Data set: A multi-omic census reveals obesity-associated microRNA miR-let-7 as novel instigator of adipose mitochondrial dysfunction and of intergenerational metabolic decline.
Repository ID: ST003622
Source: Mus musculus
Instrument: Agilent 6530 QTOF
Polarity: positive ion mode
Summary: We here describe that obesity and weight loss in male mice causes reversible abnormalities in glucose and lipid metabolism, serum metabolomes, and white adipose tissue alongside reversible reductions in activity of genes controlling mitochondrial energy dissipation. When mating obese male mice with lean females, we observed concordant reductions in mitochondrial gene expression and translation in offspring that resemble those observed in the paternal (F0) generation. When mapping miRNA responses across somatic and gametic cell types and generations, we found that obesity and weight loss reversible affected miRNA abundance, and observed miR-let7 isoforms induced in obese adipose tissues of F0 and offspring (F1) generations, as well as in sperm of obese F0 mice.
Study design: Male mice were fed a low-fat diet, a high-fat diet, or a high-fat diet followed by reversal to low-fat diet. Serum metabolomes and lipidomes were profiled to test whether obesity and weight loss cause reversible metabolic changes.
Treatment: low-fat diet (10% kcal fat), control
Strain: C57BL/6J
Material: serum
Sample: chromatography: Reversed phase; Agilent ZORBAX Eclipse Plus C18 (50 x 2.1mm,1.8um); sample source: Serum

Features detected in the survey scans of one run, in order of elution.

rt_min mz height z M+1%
7.20 831.415 1.2e3 1 55
7.20 901.429 9.2e2 - -
7.20 332.209 7.3e2 - -
7.20 352.330 1.7e3 - -
7.20 158.966 9.5e2 - -
7.20 861.614 7.4e2 - -
7.21 443.303 1.4e3 - -
7.21 399.250 2.3e3 - -
7.22 422.320 1.3e3 - -
7.22 576.410 9.4e2 - -
7.22 921.560 7.1e2 1 65
7.22 294.181 6.8e2 - -
7.22 90.506 1.0e3 - -
7.22 261.134 8.0e2 - -
7.22 319.228 7.8e2 - -
7.22 896.470 7.0e2 1 50
7.23 532.379 8.0e2 - -
7.23 100.183 7.8e2 - -
7.23 116.106 7.1e2 - -
7.23 167.034 6.8e2 - -
7.23 917.388 6.6e2 1 60
7.23 158.154 9.1e2 - -
7.23 360.339 6.6e2 - -
7.24 489.341 1.0e3 - -
7.24 488.361 8.5e2 - -
7.25 121.139 1.8e3 - -
7.25 484.384 1.6e3 - -
7.25 901.421 1.4e3 - -
7.25 444.332 9.1e2 - -
7.25 340.359 1.6e3 - -
7.25 445.315 1.4e3 - -
7.25 400.302 8.4e2 - -
7.25 488.355 6.5e2 - -
7.26 440.358 2.5e3 - -
7.26 406.282 2.3e3 - -
7.26 743.418 1.0e3 - -
7.26 501.167 1.0e3 - -
7.26 405.289 8.5e2 - -
7.26 406.276 2.1e3 - -
7.26 308.279 1.4e3 - -
7.26 129.018 8.7e2 - -
7.27 396.332 2.4e3 - -
7.27 357.263 2.1e3 - -
7.27 291.255 9.4e2 - -
7.27 401.289 2.1e3 - -
7.27 391.283 1.0e3 - -
7.28 229.268 6.6e2 - -
7.28 406.203 1.7e3 - -
7.28 342.371 1.3e3 - -
7.28 90.935 7.1e2 - -
7.28 294.186 6.6e2 - -
7.29 184.985 2.5e3 - -
7.29 217.105 1.7e3 - -
7.29 485.191 1.4e3 - -
7.29 186.981 1.2e3 - -
7.29 121.172 1.0e3 - -
7.29 118.085 8.5e2 - -
7.30 227.126 2.4e3 - -
7.30 122.093 1.6e3 - -
7.30 147.074 1.1e3 - -
7.30 143.959 1.1e3 - -
7.30 261.131 9.4e2 - -
7.30 722.499 7.0e2 - -
7.30 415.300 1.3e3 - -
7.30 458.273 1.2e3 - -
7.30 124.085 9.6e2 - -
7.30 99.969 8.5e2 - -
7.30 147.113 7.1e2 - -
7.31 301.145 1.0e3 - -
7.31 150.027 8.9e2 - -
7.31 243.130 7.3e2 - -
7.31 340.361 1.4e3 - -
7.31 352.339 1.2e3 - -
7.32 100.156 1.6e3 - -
7.32 923.012 1.6e3 - -
7.32 294.178 8.1e2 - -
7.32 327.190 6.5e2 - -
7.32 447.342 1.2e3 - -
7.32 100.184 9.3e2 - -
7.32 195.124 7.2e2 - -
7.33 685.433 6.5e2 - -
7.33 434.337 1.8e3 - -
7.33 422.327 1.7e3 - -
7.33 917.396 1.4e3 - -
7.33 371.276 1.3e3 - -
7.33 663.452 1.1e3 - -
7.33 405.295 7.0e2 - -
7.34 901.422 2.6e3 - -
7.35 366.323 1.0e3 - -
7.36 383.206 2.1e3 - -
7.36 147.983 1.0e3 - -
7.36 273.172 8.1e2 - -
7.36 121.140 1.7e3 - -
7.36 239.151 7.1e2 - -
7.37 417.301 1.7e3 - -
7.37 766.527 9.8e2 - -
7.37 361.229 8.2e2 - -
7.38 217.104 1.2e3 - -
7.38 896.468 1.2e3 1 71
7.38 978.616 8.4e2 - -
7.38 271.153 7.3e2 - -
7.38 90.977 2.4e3 - -
7.38 943.991 2.3e3 - -
7.38 902.421 1.6e3 - -
7.38 339.273 8.0e2 - -
7.38 918.399 7.2e2 - -
7.39 121.169 9.5e2 - -
7.39 979.604 7.8e2 - -
7.39 229.273 6.9e2 - -
7.39 434.334 1.9e3 - -
7.40 90.508 8.6e2 - -
7.40 685.434 7.1e2 - -
7.40 410.346 6.9e2 - -
7.41 135.001 7.7e2 - -
7.41 458.280 1.3e3 - -
7.41 319.228 1.0e3 - -
7.41 570.593 7.9e2 - -
7.41 263.077 6.6e2 - -
7.42 182.191 1.1e3 - -
7.42 124.087 7.8e2 - -
7.42 366.317 6.8e2 - -
7.42 455.308 1.1e3 - -
7.42 297.243 6.7e2 - -
7.43 371.279 7.8e2 - -
7.43 118.088 6.7e2 - -
7.43 369.128 1.9e3 - -
7.43 339.269 7.7e2 - -
7.44 443.305 2.0e3 - -
7.44 121.140 1.7e3 - -
7.44 341.281 1.0e3 - -
7.44 522.356 3.2e3 1 37
7.44 544.340 1.3e3 - -
7.44 898.609 1.2e3 - -
7.44 663.454 1.2e3 1 38
7.44 270.243 1.1e3 - -
7.45 294.179 9.2e2 - -
7.46 121.168 9.4e2 - -
7.46 150.027 8.8e2 - -
7.46 158.154 7.7e2 - -
7.46 298.345 7.3e2 - -
7.46 518.332 7.1e2 - -
7.46 195.121 6.7e2 - -
7.46 854.579 3.6e3 1 59
7.46 340.358 1.5e3 - -
7.46 294.183 1.0e3 - -
7.46 875.522 7.2e2 - -
7.46 186.984 7.1e2 - -
7.47 854.584 4.0e3 1 53
7.47 167.036 7.1e2 - -
7.47 406.203 1.7e3 - -
7.48 831.487 1.5e3 1 51
7.48 304.299 6.9e2 - -
7.48 815.513 2.9e3 1 52
7.48 399.273 1.3e3 - -
7.48 501.164 9.8e2 - -
7.48 332.207 7.3e2 - -
7.48 136.056 7.2e2 - -
7.49 417.299 1.5e3 - -
7.49 352.338 1.0e3 - -
7.49 916.412 7.0e2 1 65
7.49 186.981 6.7e2 - -
7.50 771.485 3.4e3 - -
7.50 923.006 1.3e3 - -
7.50 342.375 1.2e3 - -
7.51 787.462 1.9e3 1 41
7.51 178.121 7.0e2 - -
7.51 167.034 7.1e2 - -
7.52 727.461 3.2e3 1 49
7.52 80.948 6.7e2 - -
7.52 743.435 1.4e3 - -
7.52 121.172 9.5e2 - -
7.52 430.916 7.7e2 - -
7.53 683.433 2.5e3 - -
7.53 122.094 1.5e3 - -
7.53 339.274 7.0e2 - -
7.53 121.140 1.6e3 - -
7.53 227.126 1.6e3 - -
7.53 145.111 8.0e2 - -
7.53 131.163 7.4e2 - -
7.54 699.409 1.3e3 1 41
7.54 472.327 1.1e3 - -
7.54 379.267 7.0e2 - -
7.54 391.286 1.1e3 - -
7.54 655.380 1.0e3 - -
7.55 639.408 2.2e3 1 39
7.55 331.211 8.4e2 - -
7.55 685.443 8.3e2 - -
7.55 304.298 7.9e2 - -
7.55 143.958 6.8e2 - -
7.55 441.192 3.1e3 - -
7.55 405.292 8.7e2 - -
7.55 917.418 7.0e2 1 43
7.56 342.373 1.5e3 - -
7.56 341.286 1.1e3 - -
7.56 611.355 7.9e2 - -
7.57 895.491 1.2e3 - -
7.57 428.304 1.2e3 - -
7.57 242.926 7.5e2 - -
7.58 261.132 1.3e3 - -
7.58 103.131 1.0e3 - -
7.58 271.154 6.8e2 - -
7.58 64.082 7.8e2 - -
7.59 551.358 1.6e3 1 45
7.59 1036.651 8.6e2 1 49
7.59 362.931 8.3e2 - -
7.59 480.249 7.9e2 - -
7.59 507.329 2.6e3 1 31
7.59 370.297 2.3e3 - -
7.59 685.432 7.8e2 - -
7.60 463.303 2.8e3 1 39
7.60 435.245 1.1e3 - -
7.60 479.277 7.5e2 - -
7.60 567.319 7.2e2 - -
7.60 414.321 3.3e3 - -
7.60 375.251 3.2e3 1 27
7.60 227.125 1.9e3 - -
7.60 145.080 1.3e3 - -
7.61 923.013 1.4e3 - -
7.61 664.456 8.5e2 - -
7.61 383.202 6.6e2 - -
7.62 276.169 1.2e3 - -
7.62 723.502 1.2e3 - -
7.62 135.001 8.7e2 - -
7.62 639.399 7.8e2 - -
7.63 158.154 8.5e2 - -
7.63 407.208 7.8e2 - -
7.63 100.155 1.3e3 - -
7.63 323.126 1.3e3 - -
7.63 217.107 1.2e3 - -
7.64 341.272 7.6e2 - -
7.64 426.315 7.2e2 - -
7.64 298.345 6.6e2 - -
7.65 844.512 1.2e3 - -
7.65 385.289 8.2e2 - -
7.65 551.352 7.1e2 - -
7.65 323.122 1.1e3 - -
7.65 145.114 7.4e2 - -
7.66 147.984 9.2e2 - -
7.66 723.509 8.4e2 - -
7.67 480.236 1.1e3 - -
7.67 800.501 1.0e3 - -
7.67 339.272 1.0e3 - -
7.67 229.272 8.7e2 - -
7.67 178.123 7.9e2 - -
7.67 845.515 7.1e2 - -
7.67 121.140 1.7e3 - -
7.68 263.078 9.3e2 - -
7.68 121.169 9.3e2 - -
7.68 463.296 7.6e2 - -
7.68 136.054 7.3e2 - -
7.68 407.210 7.0e2 - -
7.68 522.360 6.7e2 - -
7.68 455.306 9.8e2 - -
7.68 391.285 9.7e2 - -
7.69 399.213 1.5e3 - -
7.69 756.468 1.1e3 1 43
7.69 917.413 9.6e2 - -
7.69 896.496 9.5e2 - -
7.70 405.294 6.9e2 - -
7.70 103.129 1.1e3 - -
7.70 257.301 8.9e2 - -
7.70 459.274 7.2e2 - -
7.71 128.151 8.8e2 - -
7.71 685.434 6.5e2 - -
7.71 276.166 1.1e3 - -
7.72 145.078 1.3e3 - -
7.72 501.165 9.2e2 - -
7.73 294.179 1.1e3 - -
7.73 114.069 9.0e2 - -
7.73 422.325 1.8e3 - -
7.73 405.301 7.2e2 - -
7.74 480.235 1.0e3 - -
7.74 915.414 3.5e3 1 49
7.74 485.192 1.2e3 - -
7.74 261.134 1.0e3 - -
7.75 100.157 1.3e3 - -
7.75 861.611 8.5e2 - -
7.75 407.203 7.2e2 - -
7.76 226.952 2.7e3 - -
7.76 276.170 9.5e2 - -
7.76 362.927 8.7e2 - -
7.76 167.035 7.9e2 - -
7.78 257.303 9.4e2 - -
7.78 130.159 3.4e3 - -
7.78 923.006 1.4e3 1 24
7.78 150.026 1.2e3 - -
7.78 145.112 7.3e2 - -
7.79 406.202 1.6e3 - -
7.79 64.082 7.8e2 - -
7.79 271.154 7.0e2 - -
7.79 263.078 7.4e2 - -
7.80 328.383 7.3e2 - -
7.80 122.093 1.4e3 - -
7.80 276.165 1.2e3 - -
7.80 861.608 1.0e3 - -
7.80 681.498 7.8e2 2 54
7.81 251.047 3.2e3 1 23
7.81 363.172 1.1e3 - -
7.81 391.282 1.1e3 - -
7.81 352.338 8.6e2 - -
7.81 644.492 6.8e2 - -
7.81 448.345 6.7e2 - -
7.82 556.439 1.4e3 - -
7.82 158.964 1.3e3 - -
7.82 182.190 1.1e3 - -
7.82 455.305 1.0e3 - -
7.82 736.514 6.9e2 - -
7.83 458.277 1.6e3 - -
7.83 501.167 8.4e2 - -
7.83 158.155 7.1e2 - -
7.83 114.068 1.2e3 - -
7.83 135.003 7.6e2 - -
7.84 678.479 7.4e2 - -
7.84 430.915 9.5e2 - -
7.84 498.902 7.6e2 - -
7.84 723.507 6.8e2 - -
7.84 686.435 6.6e2 - -
7.85 664.450 9.0e2 - -
7.85 473.341 1.2e3 - -
7.85 455.300 8.7e2 - -
7.86 385.292 2.7e3 1 25
7.86 424.364 2.4e3 - -
7.86 336.314 1.4e3 - -
7.86 425.362 1.1e3 - -
7.86 229.269 8.2e2 - -
7.86 124.088 8.0e2 - -
7.86 65.020 7.2e2 - -
7.86 380.338 2.9e3 - -
7.86 336.308 1.5e3 - -
7.86 363.310 1.0e3 - -
7.86 407.208 7.3e2 - -
7.87 64.081 8.7e2 - -
7.87 151.096 7.6e2 - -
7.87 513.418 7.2e2 - -
7.87 471.276 9.7e2 - -
7.87 405.294 7.5e2 - -
7.88 732.543 1.0e3 1 38
7.88 229.273 8.0e2 - -
7.89 420.217 3.7e3 1 31
7.89 145.109 7.4e2 - -
7.89 681.492 7.0e2 - -
7.89 406.204 1.7e3 - -
7.89 362.926 8.1e2 - -
7.89 341.358 7.2e2 - -
7.90 688.517 1.2e3 1 60
7.90 436.187 1.0e3 - -
7.90 381.342 8.0e2 - -
7.90 385.295 2.3e3 - -
7.90 429.318 2.3e3 1 36
7.90 342.371 1.4e3 - -
7.90 688.527 1.3e3 1 58
7.90 182.190 1.0e3 - -
7.90 294.942 7.3e2 - -
7.91 100.156 1.2e3 - -
7.91 861.617 9.5e2 - -
7.91 216.922 7.4e2 - -
7.91 413.242 1.4e3 - -
7.91 685.434 8.7e2 - -
7.91 64.083 8.4e2 - -
7.91 124.087 6.8e2 - -
7.92 430.910 9.6e2 - -
7.92 455.306 9.4e2 1 49
7.92 430.916 7.9e2 - -
7.93 644.491 1.8e3 1 46
7.93 923.006 1.2e3 - -
7.93 383.199 7.4e2 - -
7.94 273.223 2.0e3 - -
7.94 878.478 6.6e2 - -
7.94 64.081 7.1e2 - -
7.95 600.469 2.4e3 1 37
7.95 158.963 1.4e3 - -
7.95 861.607 8.7e2 - -
7.95 228.269 3.7e3 - -
7.95 443.303 1.6e3 - -
7.95 304.297 9.2e2 - -
7.95 355.284 7.3e2 - -
7.96 340.359 1.6e3 1 36
7.96 561.392 6.9e2 - -
7.96 257.304 9.0e2 - -
7.96 834.451 8.6e2 - -
7.97 556.445 2.9e3 1 43
7.97 458.279 1.6e3 - -
7.97 517.367 9.6e2 - -
7.97 637.460 7.1e2 - -
7.97 327.382 3.7e3 - -
7.97 427.250 2.1e3 1 32
7.97 443.224 1.2e3 1 35
7.97 501.163 1.0e3 - -
7.97 127.111 9.8e2 - -
7.97 678.476 9.7e2 - -
7.97 685.434 8.0e2 - -
7.98 459.278 8.4e2 - -
7.98 438.372 6.6e2 - -
7.99 473.343 1.6e3 1 37
7.99 276.170 1.3e3 - -
7.99 422.323 2.8e3 - -
7.99 501.171 8.9e2 - -
7.99 894.493 7.5e2 1 54
7.99 790.430 7.4e2 - -
7.99 810.555 6.7e2 - -
